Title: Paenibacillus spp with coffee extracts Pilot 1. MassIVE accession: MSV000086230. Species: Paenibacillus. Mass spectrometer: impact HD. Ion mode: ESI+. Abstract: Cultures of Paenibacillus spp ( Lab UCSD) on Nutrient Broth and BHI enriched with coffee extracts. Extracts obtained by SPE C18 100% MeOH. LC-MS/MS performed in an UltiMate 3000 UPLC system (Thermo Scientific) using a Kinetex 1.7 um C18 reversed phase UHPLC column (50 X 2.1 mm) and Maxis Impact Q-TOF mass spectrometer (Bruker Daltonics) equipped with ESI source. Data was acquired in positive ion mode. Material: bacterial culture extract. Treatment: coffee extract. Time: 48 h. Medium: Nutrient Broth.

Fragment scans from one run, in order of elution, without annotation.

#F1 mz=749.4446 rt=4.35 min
437.268 1
523.272 5
524.279 1
590.352 3
591.350 1
592.333 2
618.348 1
636.358 23
637.361 8
638.364 2
705.417 3
706.424 1
731.431 2
749.444 100

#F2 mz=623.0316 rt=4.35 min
289.930 7
331.943 13
351.951 9
393.963 22
413.971 13
415.966 14
455.982 19
457.979 6
475.989 21
477.984 34
540.004 100
541.005 10
558.015 33
623.032 82

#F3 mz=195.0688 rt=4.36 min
69.011 3
70.032 2
83.029 7
109.012 5
110.044 27
123.016 17
138.042 100
139.045 5
195.069 27

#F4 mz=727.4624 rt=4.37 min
72.047 17
157.111 12
185.109 12
295.154 32
313.165 48
366.232 11
394.227 72
395.229 16
398.235 70
399.239 16
412.238 100
413.241 21
483.276 60
484.279 18

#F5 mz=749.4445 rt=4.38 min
235.128 2
376.251 61
377.255 15
394.264 5
398.233 24
399.237 5
523.270 6
590.354 3
592.332 3
636.359 24
637.357 6
705.426 3
746.463 3
749.443 100

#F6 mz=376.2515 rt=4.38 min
125.045 4
126.029 4
208.127 7
209.111 24
210.111 3
218.111 11
275.162 15
292.190 33
293.175 19
294.178 4
302.175 40
303.178 9
358.240 4
376.251 100

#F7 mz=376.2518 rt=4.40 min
125.045 5
126.029 4
208.127 7
209.111 26
210.112 4
218.112 13
219.096 4
275.163 17
292.190 35
293.175 20
302.175 41
303.178 9
358.240 4
376.251 100

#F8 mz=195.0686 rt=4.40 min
69.012 2
83.029 7
109.011 3
110.043 24
123.016 15
138.042 100
139.045 4
195.069 26

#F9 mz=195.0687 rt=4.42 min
83.029 6
109.012 3
110.044 25
123.017 15
138.042 100
139.045 5
154.051 2
195.069 26

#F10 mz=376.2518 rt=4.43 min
110.044 5
125.045 5
126.030 5
208.126 8
209.110 34
218.111 17
275.161 20
292.190 43
293.176 22
294.176 5
302.176 47
303.177 9
358.240 5
376.251 100

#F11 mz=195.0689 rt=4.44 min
69.011 2
83.029 7
109.012 5
110.043 28
111.028 2
123.017 15
138.042 100
139.045 4
154.050 2
195.068 27

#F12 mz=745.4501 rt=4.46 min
308.148 2
398.232 1
421.235 1
534.319 3
535.334 1
545.365 3
546.365 1
591.383 1
636.352 1
688.425 4
689.430 1
701.456 1
743.415 1
745.449 100

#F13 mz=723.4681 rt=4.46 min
86.066 40
173.071 41
174.074 5
286.162 5
297.205 20
313.165 4
325.202 100
326.205 19
338.257 4
394.225 4
410.295 4
438.291 56
439.294 21
551.375 6

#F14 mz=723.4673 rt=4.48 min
86.066 33
120.056 7
173.071 41
297.205 16
313.166 7
325.201 100
326.203 19
394.227 11
412.235 16
437.189 7
438.291 58
439.292 18
483.277 11
551.374 8

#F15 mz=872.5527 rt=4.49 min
86.066 11
155.060 6
214.126 6
299.221 4
320.150 36
321.152 7
327.217 100
328.221 20
433.238 5
440.307 67
441.309 20
442.314 4
553.393 13
554.398 3

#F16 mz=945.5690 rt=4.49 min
86.065 3
309.172 2
310.203 1
320.153 2
393.241 3
437.194 4
438.191 2
531.308 1
534.324 2
630.426 1
832.484 5
901.555 2
927.546 2
945.568 100

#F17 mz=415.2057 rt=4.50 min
91.024 5
107.057 13
117.043 2
119.059 100
120.062 13
133.039 3
135.056 14
136.055 2
259.109 2
371.201 3

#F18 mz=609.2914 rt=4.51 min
107.058 4
119.059 52
120.063 7
129.029 2
133.041 2
135.055 21
136.059 2
138.042 5
147.043 2
195.069 100
196.071 11
415.206 2
437.186 2

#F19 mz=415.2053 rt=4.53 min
91.023 6
103.026 2
105.041 2
107.058 12
108.063 2
119.059 100
120.062 12
133.040 2
135.056 13
241.096 3
259.106 6
310.220 3
353.190 3
371.201 5

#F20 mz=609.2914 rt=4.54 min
107.057 4
119.059 53
120.060 7
129.029 4
135.056 24
136.059 3
138.041 6
147.042 3
195.069 100
196.072 11
348.221 4
371.203 5
376.214 4
437.187 3

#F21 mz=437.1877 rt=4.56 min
70.031 12
110.044 13
120.054 10
129.077 17
136.087 9
138.103 14
158.071 10
195.067 15
249.184 26
250.180 11
251.197 57
391.139 10
408.277 12
437.187 100

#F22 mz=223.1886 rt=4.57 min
107.032 6
123.029 11
135.067 12
137.047 12
148.076 10
149.084 14
151.099 6
165.081 100
166.086 25
175.100 5
177.116 6
178.126 20
191.135 19
193.151 9

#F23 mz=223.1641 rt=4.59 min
123.030 8
135.067 7
136.075 4
137.047 14
148.074 6
149.084 12
151.100 6
165.081 100
166.087 14
177.117 4
178.126 19
191.135 11
193.149 8
223.163 12

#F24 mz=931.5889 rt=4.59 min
86.065 1
120.054 1
295.188 1
296.191 1
325.199 1
377.173 1
772.484 1
800.493 1
818.504 6
819.503 2
927.549 1
928.561 2
929.583 2
931.590 100

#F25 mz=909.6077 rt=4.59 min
182.098 55
295.190 80
296.192 16
311.220 13
366.268 15
394.262 65
477.304 83
478.306 22
495.313 44
576.374 100
577.377 24
594.386 33
665.423 61
666.424 22

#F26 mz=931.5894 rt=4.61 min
86.065 3
155.059 2
223.093 2
325.202 7
326.204 3
377.174 9
378.175 4
438.292 6
439.295 4
772.490 2
818.506 5
819.509 2
929.563 1
931.589 100

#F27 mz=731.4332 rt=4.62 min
407.215 1
437.269 3
438.270 1
459.252 2
505.260 7
506.264 2
520.307 1
572.339 3
573.345 1
600.338 2
618.346 27
619.349 10
620.350 2
731.432 100

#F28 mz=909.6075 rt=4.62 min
182.098 72
295.190 100
296.193 16
394.262 67
395.264 15
477.302 100
478.306 25
495.312 40
496.315 15
576.375 100
577.382 29
594.382 26
665.422 67
666.425 24

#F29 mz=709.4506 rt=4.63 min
72.048 10
157.110 6
171.092 5
183.094 11
185.110 9
245.171 6
295.153 70
296.156 17
297.159 4
366.229 6
394.226 100
395.231 24
465.264 37
466.268 11

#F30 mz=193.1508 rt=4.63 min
107.032 100
108.040 21
109.048 9
110.044 8
123.016 5
135.067 20
136.075 21
138.042 28
149.084 5
150.092 20
151.100 83
152.103 5
178.126 11
193.151 38
